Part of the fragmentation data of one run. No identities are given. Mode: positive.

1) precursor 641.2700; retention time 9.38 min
#m/e	norm. int.
641.2794	100
639.2643	6
226.9486	4
162.0850	2
267.9338	2
166.0797	2
331.2665	2
146.1179	2
424.2194	2
500.7919	2
363.2563	2
542.0244	1
579.6677	1
389.2206	1
546.2862	1
105.0731	1
378.8854	1
639.6743	1
524.1686	1
561.6498	1
638.2858	1
545.3191	1

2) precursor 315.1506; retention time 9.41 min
#m/e	norm. int.
159.1193	100
203.0360	76
267.2896	76
298.1512	76
299.1830	76
209.9364	73
266.8180	73
249.9138	71
189.1319	68
137.1431	66
232.9002	66
235.1288	63
248.9049	60
272.7410	58
285.8882	58
182.8919	56
268.9189	56
273.8860	56
313.1714	55

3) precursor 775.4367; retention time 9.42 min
#m/e	norm. int.
432.2001	100
226.9537	44
430.9111	42
773.3568	41
773.4232	41
211.9366	29
278.1247	29
228.9535	29
769.3588	29
105.0692	28
158.9689	27
500.9173	27
103.8812	27
283.1255	27
415.0269	27
400.2235	26
430.2835	26
495.5661	26
665.4546	26
265.1950	26
384.1959	26
366.2361	25

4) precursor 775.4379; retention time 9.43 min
#m/e	norm. int.
226.9516	100
432.2025	77
366.2367	66
353.2315	34
211.1322	32
367.2409	32
773.4745	31
149.0854	29
336.2265	29
371.1629	29
578.8452	29
135.0699	28
246.1126	28
384.2016	28
472.9158	27
773.3550	27
244.0591	27
773.4165	27
244.1742	26
773.4376	25
352.1163	25
561.2032	25

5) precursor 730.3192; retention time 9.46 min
#m/e	norm. int.
698.4933	100
226.9602	98
187.0744	95
665.9291	89
727.5033	87
664.8459	86
131.0824	84
422.1538	84
533.2499	84
562.3035	84
174.0896	82
460.2100	82
195.0712	80
412.2516	80
402.1196	79
435.1824	77
282.8753	73
301.0457	73
694.4753	73
320.8745	71
440.1662	71
524.2074	71

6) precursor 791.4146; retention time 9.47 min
#m/e	norm. int.
226.9535	100
158.9667	50
429.2026	45
498.9120	40
788.4196	37
430.9126	37
557.2510	35
716.8215	35
358.2399	34
263.1257	34
703.7947	32
385.1419	30
789.4061	30
147.0418	30
489.2287	30
620.4251	30
484.0788	29
513.3962	29
313.0908	27
394.1537	27
431.2101	27
436.2792	27

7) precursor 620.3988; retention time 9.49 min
#m/e	norm. int.
618.4340	100
226.9583	75
617.9366	72
617.4172	56
255.0660	46
277.1705	46
344.2079	46
210.0928	45
483.7811	45
537.4956	44
340.3635	43
398.2260	43
360.2449	41
449.2361	41
603.3625	41
450.9413	40
336.2345	38
480.8833	37
141.0634	36
444.1795	36
567.8196	36
177.1066	35

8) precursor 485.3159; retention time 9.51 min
#m/e	norm. int.
315.1564	100
287.1630	90
415.2534	20
316.1611	17
317.2431	12
482.5288	11
68.0461	11
288.1674	10
337.1908	10
375.2115	10
313.2017	9
234.0836	9
403.2422	9
153.0406	9
245.1268	9
324.1808	9
437.1935	9
482.7260	9
464.3470	8
301.1489	8
329.7768	8
416.2610	8

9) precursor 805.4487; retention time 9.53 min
#m/e	norm. int.
432.1968	100
805.4598	81
433.2022	25
434.1965	21
397.2533	19
396.2523	17
234.1778	11
313.1957	9
430.9113	9
740.8735	9
202.1241	8
398.2171	8
568.7672	8
666.8112	8
310.2196	8
570.8765	8
315.1907	8
399.2026	8
530.4719	8
379.2311	8
398.2587	8
77.9924	7

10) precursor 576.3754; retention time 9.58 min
#m/e	norm. int.
576.3830	100
226.9546	16
574.3988	15
565.3909	12
371.0959	10
574.2644	9
493.2027	8
573.3994	8
460.1889	7
444.1902	7
308.8968	6
376.2597	6
362.9242	6
227.9486	6
573.9034	6
371.1550	6
509.3975	6
574.3309	6
190.1430	5
70.0952	5
407.2142	5
507.4095	5

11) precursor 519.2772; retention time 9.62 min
#m/e	norm. int.
519.2824	100
435.1913	16
225.0488	9
391.1999	7
517.2698	7
517.3562	5
494.9866	5
414.2215	5
516.5382	5
290.1122	5
243.0702	5
436.1865	5
158.9605	4
291.1402	4
479.0312	4
337.1670	4
381.9315	4
314.2870	4
515.8577	4
223.0914	4
316.0854	4
423.2638	4

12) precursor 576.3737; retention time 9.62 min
#m/e	norm. int.
576.3811	100
493.1933	26
574.3888	17
508.1258	14
143.1144	14
243.9336	12
215.0618	12
262.8947	11
288.8391	11
501.4099	11
130.8628	11
188.0953	11
574.6508	11
164.0491	10
566.3843	10
226.9414	10
511.2619	10
147.0770	10
210.0625	10
216.1050	9
358.0473	9
521.2507	9

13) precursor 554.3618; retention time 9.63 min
#m/e	norm. int.
554.3696	100
552.3887	9
543.3768	6
353.0934	6
359.7930	5
214.1522	5
499.2820	5
552.3018	5
420.8826	5
336.1737	5
331.7259	5
521.2825	5
551.6201	5
294.9354	4
158.9596	4
544.3875	4
552.1053	4
327.1240	4
453.2189	4
510.5345	4
158.1336	4
159.1764	4

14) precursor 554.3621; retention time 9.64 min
#m/e	norm. int.
554.3701	100
551.8888	7
240.0796	6
551.6310	5
226.9489	5
552.2805	5
552.4500	4
356.9306	4
446.1846	4
359.2617	4
420.7926	4
552.3873	4
551.3376	4
337.7747	4
552.5982	4
544.8771	4
545.2353	4
518.3447	3
177.1270	3
222.1417	3
389.1263	3
537.3315	3

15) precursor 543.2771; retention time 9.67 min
#m/e	norm. int.
461.2075	100
462.2124	45
543.2849	44
540.3541	31
463.2163	17
336.9274	16
337.1408	13
144.0760	12
232.1294	12
222.0412	11
263.0958	11
341.1118	11
268.8569	11
418.2238	11
502.8210	11
540.8344	11
105.0692	10
165.1144	10
415.2296	10
461.2629	10
511.3114	10
200.9514	10

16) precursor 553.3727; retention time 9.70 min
#m/e	norm. int.
551.6273	100
497.2881	93
551.3279	87
173.1033	76
543.3906	75
315.1395	71
544.4205	70
417.2359	67
276.8685	63
551.8293	59
226.9466	57
264.2498	55
380.2745	55
430.9034	55
446.2194	55
270.2786	54
333.8296	54
500.4013	54
551.5938	54
386.2394	51
550.4306	50
181.0906	49

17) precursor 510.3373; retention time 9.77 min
#m/e	norm. int.
508.5460	100
342.1854	15
306.8956	14
343.1953	10
507.8390	10
226.9522	10
373.2126	9
499.8496	8
229.0769	8
144.0772	8
508.3661	8
240.8607	8
313.1143	8
256.2648	7
507.3320	7
358.2783	7
507.1544	7
508.7768	7
467.3442	7
499.3507	7
305.1539	7
448.1714	7

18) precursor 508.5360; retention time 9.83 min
#m/e	norm. int.
508.5420	100
257.2647	18
256.2648	17
427.3863	14
453.7886	13
256.3000	13
385.3634	11
285.2921	11
284.2987	11
343.1887	11
413.2814	11
133.0833	10
505.1534	10
371.7840	10
270.3110	10
305.9229	10
506.3358	10
506.5694	10
284.9166	9
371.1700	9
492.5387	9
311.3421	9

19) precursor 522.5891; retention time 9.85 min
#m/e	norm. int.
522.5950	100
105.0732	17
255.1796	12
226.9480	11
488.8176	10
252.8862	10
440.6575	10
488.3278	10
151.0722	10
253.8873	9
304.9246	9
452.8138	9
489.3459	9
166.0696	8
289.1511	8
519.7996	8
519.8404	8
312.1045	8
467.5466	8
158.9586	8
320.8707	8
343.1212	7

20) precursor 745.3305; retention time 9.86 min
#m/e	norm. int.
709.3733	100
640.2629	31
226.9581	20
641.2854	19
158.9626	16
390.2072	15
498.9325	13
710.3703	12
301.2105	12
340.1458	11
536.2236	11
245.1513	10
371.1816	10
708.4620	10
362.9394	10
432.1307	10
344.7937	10
192.1711	9
107.9631	9
308.8852	9
336.2224	9
508.5898	9

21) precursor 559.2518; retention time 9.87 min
#m/e	norm. int.
355.1115	100
356.1143	26
444.1856	26
445.1854	9
357.1096	6
559.2567	4

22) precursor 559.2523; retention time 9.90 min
#m/e	norm. int.
355.1124	100
444.1863	58
356.1146	28
445.1888	21
357.1101	10
446.1860	7

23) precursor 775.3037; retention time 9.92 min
#m/e	norm. int.
226.9520	100
430.9156	54
458.3018	49
362.9162	42
572.8447	37
771.4837	30
494.5668	27
185.1381	27
671.2532	25
383.7009	24
200.9571	23
209.1183	23
250.1499	22
273.1915	21
729.9601	21
97.0127	20
220.9395	20
705.5253	20
579.7404	20
501.0287	19
703.8084	19
730.0569	19

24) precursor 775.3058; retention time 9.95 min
#m/e	norm. int.
775.3171	100
226.9504	7
430.9128	5
342.1752	5
633.3090	4
340.8512	4
367.4491	4
773.3528	4
480.3018	4
578.2610	4
763.2441	4
428.2150	4
495.1837	4
711.3654	4
705.4464	4
245.3042	4
454.6668	4
558.8434	4
251.0983	3
743.3510	3
216.9263	3
590.1761	3

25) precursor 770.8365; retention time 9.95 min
#m/e	norm. int.
226.9517	100
634.8772	95
498.8980	46
670.2413	41
362.9243	34
430.9145	25
702.8632	22
627.2384	19
706.4194	19
236.1768	18
635.8943	18
672.2387	18
428.2798	18
495.5602	18
212.0440	17
288.9249	17
409.2295	17
440.2570	17
525.0767	17
224.1102	16
452.2131	16
455.1974	16

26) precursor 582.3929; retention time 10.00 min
#m/e	norm. int.
218.1299	100
378.9472	99
302.2534	89
161.0760	81
380.9317	76
571.9694	76
432.2861	72
579.9791	68
282.3503	64
282.3068	62
451.2010	62
233.1994	61
119.1057	60
380.8558	58
571.4623	58
498.3789	57
243.1974	56
376.9777	56
310.9271	54
375.2562	54
462.3797	54
490.4706	54

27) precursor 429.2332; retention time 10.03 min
#m/e	norm. int.
226.9771	100
109.1123	16
158.9810	14
362.9731	14
413.3190	10
427.3435	10
268.3092	9
340.9841	9
429.2375	8
364.2276	8
322.2123	8
90.9862	7
127.1239	7
371.2840	7
198.9933	7
341.2517	7
413.2338	7
163.0294	7
101.9683	6
224.0126	6
411.4238	6
426.3262	6

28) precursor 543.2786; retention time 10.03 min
#m/e	norm. int.
339.1725	100
340.1773	25
428.2566	15
429.2610	7
318.1954	5
341.1778	4

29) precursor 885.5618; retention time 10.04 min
#m/e	norm. int.
495.3535	100
496.3529	39
413.3106	32
414.3109	8
301.1768	6
415.3184	6
226.9782	5
498.9495	4

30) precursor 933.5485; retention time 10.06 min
#m/e	norm. int.
339.1359	100
543.2850	77
544.2902	32
428.2098	28
340.1384	26
429.2130	13
545.2963	13
413.2663	8
341.1451	5

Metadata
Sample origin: Cyanobacteria
MS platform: maXis
Preparation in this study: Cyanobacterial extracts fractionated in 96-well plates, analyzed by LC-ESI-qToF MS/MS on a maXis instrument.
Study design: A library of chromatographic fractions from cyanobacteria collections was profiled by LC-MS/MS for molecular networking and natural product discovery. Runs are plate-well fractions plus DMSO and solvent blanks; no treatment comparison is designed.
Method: LC-ESI-qToF MS/MS, maXis
Data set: Cyanobacteria
